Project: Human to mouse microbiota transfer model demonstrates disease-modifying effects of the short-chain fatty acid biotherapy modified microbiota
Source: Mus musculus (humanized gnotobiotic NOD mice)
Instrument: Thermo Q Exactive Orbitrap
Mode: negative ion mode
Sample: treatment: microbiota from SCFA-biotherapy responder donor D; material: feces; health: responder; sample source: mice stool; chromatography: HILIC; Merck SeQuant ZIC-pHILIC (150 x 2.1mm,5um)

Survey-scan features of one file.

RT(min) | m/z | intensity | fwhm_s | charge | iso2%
13.38 | 713.4730 | 4.3e5 | 92 | - | -
13.38 | 279.0961 | 3.1e5 | 25 | - | -
13.38 | 289.0705 | 2.6e5 | 28 | - | -
13.38 | 192.0877 | 2.5e5 | 25 | - | -
13.38 | 289.0921 | 2.1e5 | 32 | - | -
13.39 | 137.9866 | 5.2e5 | 14 | - | -
13.39 | 224.0928 | 2.4e5 | 17 | - | -
13.41 | 257.1142 | 1.8e6 | 47 | - | -
13.41 | 207.0298 | 1.4e6 | 15 | 1 | -
13.41 | 365.1348 | 2.7e5 | 37 | - | -
13.41 | 715.4704 | 2.0e5 | 85 | - | -
13.42 | 368.0446 | 4.0e5 | 27 | - | -
13.44 | 364.0491 | 1.1e6 | 24 | 1 | 57
13.44 | 239.0767 | 6.4e5 | 56 | - | -
13.44 | 194.0822 | 5.2e5 | 15 | 1 | -
13.44 | 327.1172 | 3.7e5 | 27 | - | -
13.44 | 222.0696 | 2.8e5 | 30 | - | -
13.44 | 286.0592 | 2.5e5 | 22 | - | -
13.45 | 227.0774 | 2.1e5 | 17 | - | -
13.47 | 224.0564 | 2.0e6 | 51 | 1 | -
13.47 | 418.1467 | 8.4e5 | 34 | - | -
13.47 | 224.0205 | 3.1e5 | 26 | - | -
13.47 | 236.0564 | 3.0e5 | 41 | - | -
13.48 | 94.0295 | 4.0e5 | 41 | - | -
13.48 | 235.0460 | 3.6e5 | 24 | - | -
13.48 | 351.0388 | 2.7e5 | 18 | - | -
13.48 | 260.0537 | 2.6e5 | 11 | - | -
13.48 | 405.0480 | 2.2e5 | 23 | - | -
13.48 | 190.0179 | 2.1e5 | 26 | - | -
13.48 | 248.0651 | 2.1e5 | 14 | - | -
13.50 | 241.1305 | 4.4e5 | 17 | - | -
13.50 | 306.1058 | 3.5e5 | 13 | - | -
13.52 | 271.1299 | 7.2e5 | 17 | - | -
13.53 | 284.1250 | 2.3e6 | 17 | 1 | -
13.53 | 226.0833 | 7.9e5 | 22 | - | -
13.53 | 163.0247 | 4.1e5 | 21 | - | -
13.53 | 324.1176 | 2.8e5 | 18 | - | -
13.53 | 321.1683 | 2.4e5 | 22 | - | -
13.53 | 395.2292 | 2.2e5 | 14 | - | -
13.53 | 345.1417 | 2.0e5 | 25 | - | -
13.55 | 359.1578 | 6.6e5 | 19 | - | -
13.55 | 368.1818 | 2.4e5 | 17 | - | -
13.56 | 187.0610 | 5.6e5 | 50 | - | -
13.56 | 355.1495 | 5.3e5 | 20 | - | -
13.56 | 362.1329 | 4.2e5 | 15 | - | -
13.58 | 362.1833 | 5.8e5 | 16 | - | -
13.58 | 195.0079 | 5.1e5 | 14 | - | -
13.58 | 297.1065 | 3.9e5 | 27 | - | -
13.58 | 303.1387 | 3.2e5 | 16 | - | -
13.58 | 405.1510 | 3.2e5 | 21 | - | -
13.58 | 185.0124 | 2.8e5 | 17 | - | -
13.59 | 301.1043 | 1.9e6 | 29 | - | -
13.59 | 273.1456 | 5.1e5 | 16 | - | -
13.59 | 356.1547 | 2.4e5 | 16 | - | -
13.61 | 205.0352 | 1.4e6 | 28 | - | -
13.61 | 220.0824 | 4.6e5 | 40 | - | -
13.61 | 317.0992 | 2.1e5 | 51 | - | -
13.62 | 302.1356 | 2.3e6 | 18 | - | -
13.62 | 363.1665 | 6.5e5 | 17 | - | -
13.64 | 294.0085 | 3.7e5 | 23 | - | -
13.64 | 245.0930 | 3.5e5 | 16 | - | -
13.64 | 217.0173 | 2.9e5 | 20 | - | -
13.65 | 302.1072 | 3.3e5 | 24 | - | -
13.65 | 188.9974 | 2.4e5 | 16 | - | -
13.65 | 264.0725 | 2.3e5 | 21 | - | -
13.67 | 212.0564 | 1.2e6 | 42 | - | -
13.67 | 251.0767 | 1.2e6 | 40 | - | -
13.67 | 154.0184 | 4.8e5 | 17 | - | -
13.67 | 174.0406 | 4.2e5 | 19 | - | -
13.68 | 212.0672 | 2.1e5 | 20 | - | -
13.68 | 264.1090 | 2.0e5 | 26 | - | -
13.70 | 346.0555 | 1.1e6 | 16 | 1 | -
13.70 | 355.1137 | 5.5e5 | 16 | 1 | -
13.70 | 250.0451 | 5.4e5 | 21 | - | -
13.70 | 160.0614 | 4.0e5 | 43 | - | -
13.70 | 358.0554 | 4.0e5 | 23 | - | -
13.70 | 222.0195 | 3.8e5 | 18 | - | -
13.70 | 107.0488 | 2.7e5 | 17 | - | -
13.71 | 123.0693 | 2.5e5 | 16 | - | -
13.71 | 167.0587 | 2.1e5 | 17 | - | -
13.73 | 228.0366 | 1.3e6 | 22 | - | -
13.73 | 272.0891 | 1.1e6 | 30 | - | -
13.73 | 227.0560 | 4.0e5 | 34 | - | -
13.73 | 333.1308 | 3.3e5 | 13 | - | -
13.73 | 456.1735 | 3.2e5 | 23 | - | -
13.73 | 260.0231 | 2.0e5 | 18 | - | -
13.75 | 327.0872 | 1.8e6 | 21 | 1 | -
13.75 | 286.1051 | 8.4e5 | 20 | - | -
13.75 | 275.0889 | 4.9e5 | 46 | - | -
13.75 | 163.0400 | 4.3e5 | 14 | - | -
13.75 | 209.0454 | 4.2e5 | 36 | - | -
13.75 | 459.1719 | 2.0e5 | 27 | - | -
13.76 | 191.0196 | 1.1e6 | 20 | - | -
13.76 | 182.0570 | 5.4e5 | 22 | - | -
13.76 | 238.0831 | 4.8e5 | 38 | - | -
13.76 | 130.0508 | 3.1e5 | 17 | - | -
13.76 | 327.1312 | 2.7e5 | 10 | - | -
13.78 | 258.0613 | 2.1e6 | 31 | - | -
13.78 | 197.0125 | 5.6e5 | 17 | - | -
13.78 | 219.0873 | 2.8e5 | 44 | - | -
13.78 | 148.0615 | 2.6e5 | 18 | - | -
13.79 | 343.0608 | 3.7e5 | 22 | - | -
13.79 | 409.1349 | 3.5e5 | 26 | - | -
13.79 | 303.0539 | 2.5e5 | 22 | - | -
13.81 | 335.0934 | 2.6e5 | 28 | - | -
13.82 | 312.1193 | 2.2e5 | 18 | - | -
13.84 | 239.1148 | 1.1e6 | 14 | 1 | -
13.84 | 296.0767 | 8.0e5 | 21 | - | -
13.84 | 230.0127 | 3.3e5 | 23 | - | -
13.84 | 210.0772 | 3.1e5 | 28 | - | -
13.85 | 152.0353 | 3.1e5 | 24 | - | -
13.85 | 274.0817 | 3.0e5 | 16 | - | -
13.85 | 297.0827 | 2.8e5 | 26 | - | -
13.85 | 242.0780 | 2.6e5 | 66 | - | -
13.85 | 428.1676 | 2.4e5 | 7 | - | -
13.87 | 203.1036 | 6.1e5 | 18 | - | -
13.87 | 126.5298 | 2.4e5 | 25 | - | -
13.87 | 186.0518 | 2.3e5 | 23 | - | -
13.88 | 259.0650 | 2.3e5 | 30 | - | -
13.91 | 270.1094 | 1.7e6 | 17 | 1 | -
13.91 | 196.0610 | 4.1e5 | 88 | - | -
13.91 | 516.1008 | 3.0e5 | 18 | - | -
13.91 | 206.9967 | 2.2e5 | 50 | - | -
13.93 | 415.1811 | 5.0e5 | 24 | - | -
13.93 | 292.0908 | 2.4e5 | 15 | - | -
13.93 | 176.0442 | 2.4e5 | 16 | - | -
13.93 | 87.0450 | 2.2e5 | 39 | - | -
13.93 | 152.0640 | 2.2e5 | 18 | - | -
13.94 | 90.9712 | 1.1e6 | 81 | - | -
13.94 | 242.1145 | 8.5e5 | 18 | 1 | -
13.94 | 155.0654 | 4.4e5 | 17 | - | -
13.96 | 224.0676 | 8.8e5 | 19 | 1 | -
13.99 | 299.1362 | 1.4e6 | 17 | 1 | 11
13.99 | 343.1250 | 2.3e5 | 41 | - | -
13.99 | 503.1610 | 2.1e5 | 11 | - | -
14.01 | 294.0834 | 8.6e5 | 34 | - | -
14.01 | 371.1576 | 3.3e5 | 32 | - | -
14.01 | 432.2091 | 2.6e5 | 13 | - | -
14.01 | 280.1042 | 2.2e5 | 21 | - | -
14.02 | 388.1841 | 3.0e5 | 18 | - | -
14.02 | 185.0454 | 2.5e5 | 47 | - | -
14.02 | 234.0186 | 2.1e5 | 16 | - | -
14.04 | 203.0560 | 4.7e5 | 34 | - | -
14.04 | 341.1346 | 4.1e5 | 29 | - | -
14.04 | 223.0247 | 3.3e5 | 20 | - | -
14.04 | 154.9985 | 2.4e5 | 43 | - | -
14.05 | 245.0664 | 5.2e5 | 52 | - | -
14.07 | 171.0062 | 5.2e5 | 13 | - | -
14.07 | 161.9991 | 3.9e5 | 23 | - | -
14.07 | 467.1393 | 2.2e5 | 36 | - | -
14.08 | 318.0959 | 1.2e6 | 14 | 1 | -
14.08 | 231.0511 | 4.7e5 | 87 | - | -
14.08 | 146.0609 | 4.7e5 | 11 | - | -
14.08 | 185.0567 | 2.7e5 | 17 | - | -
14.08 | 87.0086 | 2.2e5 | 49 | - | -
14.10 | 181.0716 | 9.8e5 | 23 | 1 | -
14.10 | 333.0281 | 6.8e5 | 18 | - | -
14.10 | 176.0563 | 6.7e5 | 28 | - | -
14.10 | 190.0508 | 6.3e5 | 16 | - | -
14.10 | 313.0563 | 3.5e5 | 25 | - | -
14.10 | 391.1358 | 3.0e5 | 26 | - | -
14.10 | 285.0737 | 2.2e5 | 27 | - | -
14.11 | 250.0931 | 4.9e5 | 40 | - | -
14.11 | 222.0981 | 4.2e5 | 25 | - | -
14.11 | 379.1056 | 2.5e5 | 31 | - | -
14.13 | 203.0673 | 1.9e6 | 17 | 1 | -
14.13 | 192.9926 | 3.7e5 | 15 | - | -
14.13 | 264.0542 | 2.3e5 | 23 | - | -
14.14 | 472.1584 | 3.0e5 | 16 | - | -
14.16 | 335.1459 | 4.8e5 | 20 | - | -
14.17 | 251.1400 | 3.5e5 | 14 | - | -
14.19 | 288.1204 | 9.6e5 | 17 | 1 | -
14.19 | 295.1297 | 6.5e5 | 14 | 1 | -
14.19 | 231.0982 | 4.8e5 | 19 | - | -
14.19 | 261.1090 | 3.7e5 | 43 | - | -
14.19 | 146.0612 | 3.7e5 | 12 | - | -
14.20 | 90.9712 | 1.1e6 | 6 | - | -
14.20 | 283.1048 | 2.4e5 | 14 | - | -
14.23 | 281.1255 | 1.1e6 | 16 | - | -
14.25 | 311.1225 | 4.3e5 | 17 | - | -
14.25 | 182.9933 | 3.1e5 | 17 | - | -
14.27 | 207.9920 | 8.0e5 | 17 | - | -
14.27 | 269.1140 | 7.4e5 | 17 | - | -
14.27 | 245.0427 | 3.6e5 | 15 | - | -
14.27 | 197.0555 | 2.6e5 | 34 | - | -
14.27 | 267.1350 | 2.2e5 | 20 | - | -
14.28 | 487.3051 | 1.6e6 | 130 | 1 | 35
14.28 | 377.1679 | 9.4e5 | 16 | 1 | -
14.28 | 157.0141 | 5.1e5 | 38 | - | -
14.30 | 218.0668 | 1.4e6 | 55 | - | -
14.30 | 316.1153 | 7.4e5 | 48 | - | -
14.30 | 392.1937 | 6.6e5 | 17 | 1 | -
14.30 | 85.0291 | 5.5e5 | 15 | - | -
14.30 | 424.1838 | 3.6e5 | 14 | - | -
14.30 | 336.0727 | 3.0e5 | 37 | - | -
14.30 | 401.1192 | 3.0e5 | 14 | - | -
14.30 | 139.0035 | 2.5e5 | 17 | - | -
14.30 | 250.0385 | 2.2e5 | 32 | - | -
14.30 | 158.0456 | 2.2e5 | 46 | - | -
14.30 | 222.0407 | 2.2e5 | 31 | - | -
